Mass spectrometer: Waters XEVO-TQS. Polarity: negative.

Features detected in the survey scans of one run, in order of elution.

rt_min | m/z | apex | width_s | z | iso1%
4.48 | 217.347 | 5.1e6 | 40 | - | -
4.48 | 200.509 | 3.8e6 | 32 | - | -
4.48 | 217.411 | 3.3e6 | 42 | - | -
4.48 | 202.814 | 2.5e6 | 11 | - | -
4.48 | 146.603 | 1.6e6 | 24 | - | -
4.48 | 172.660 | 1.5e6 | 16 | - | -
4.48 | 256.398 | 1.4e6 | 21 | - | -
4.48 | 202.238 | 1.4e6 | 24 | - | -
4.48 | 135.847 | 1.3e6 | 18 | - | -
4.48 | 479.107 | 1.1e6 | 18 | - | -
4.52 | 61.899 | 6.9e6 | 24 | - | -
4.52 | 233.160 | 2.6e6 | 24 | - | -
4.52 | 201.854 | 2.1e6 | 40 | - | -
4.52 | 253.197 | 2.0e6 | 16 | - | -
4.52 | 114.656 | 1.9e6 | 21 | - | -
4.52 | 202.110 | 1.8e6 | 37 | - | -
4.52 | 170.740 | 1.8e6 | 18 | - | -
4.52 | 218.179 | 1.7e6 | 40 | - | -
4.52 | 124.067 | 1.5e6 | 21 | - | -
4.52 | 171.764 | 1.4e6 | 16 | - | -
4.52 | 201.534 | 1.3e6 | 16 | - | -
4.52 | 123.747 | 1.2e6 | 18 | - | -
4.52 | 135.975 | 1.2e6 | 21 | - | -
4.57 | 61.835 | 6.7e6 | 24 | - | -
4.57 | 211.265 | 4.7e6 | 21 | - | -
4.57 | 174.709 | 2.1e6 | 11 | - | -
4.57 | 201.790 | 2.1e6 | 45 | - | -
4.57 | 118.817 | 1.7e6 | 16 | - | -
4.57 | 498.823 | 1.6e6 | 37 | - | -
4.57 | 255.886 | 1.4e6 | 18 | - | -
4.57 | 203.134 | 1.4e6 | 24 | - | -
4.57 | 124.003 | 1.2e6 | 21 | - | -
4.57 | 398.899 | 1.1e6 | 21 | - | -
4.61 | 61.963 | 7.6e6 | 24 | - | -
4.61 | 61.707 | 6.5e6 | 24 | - | -
4.61 | 202.046 | 3.2e6 | 37 | - | -
4.61 | 233.031 | 3.1e6 | 21 | - | -
4.61 | 232.967 | 2.5e6 | 26 | - | -
4.61 | 211.457 | 2.5e6 | 13 | - | -
4.61 | 173.108 | 2.2e6 | 24 | - | -
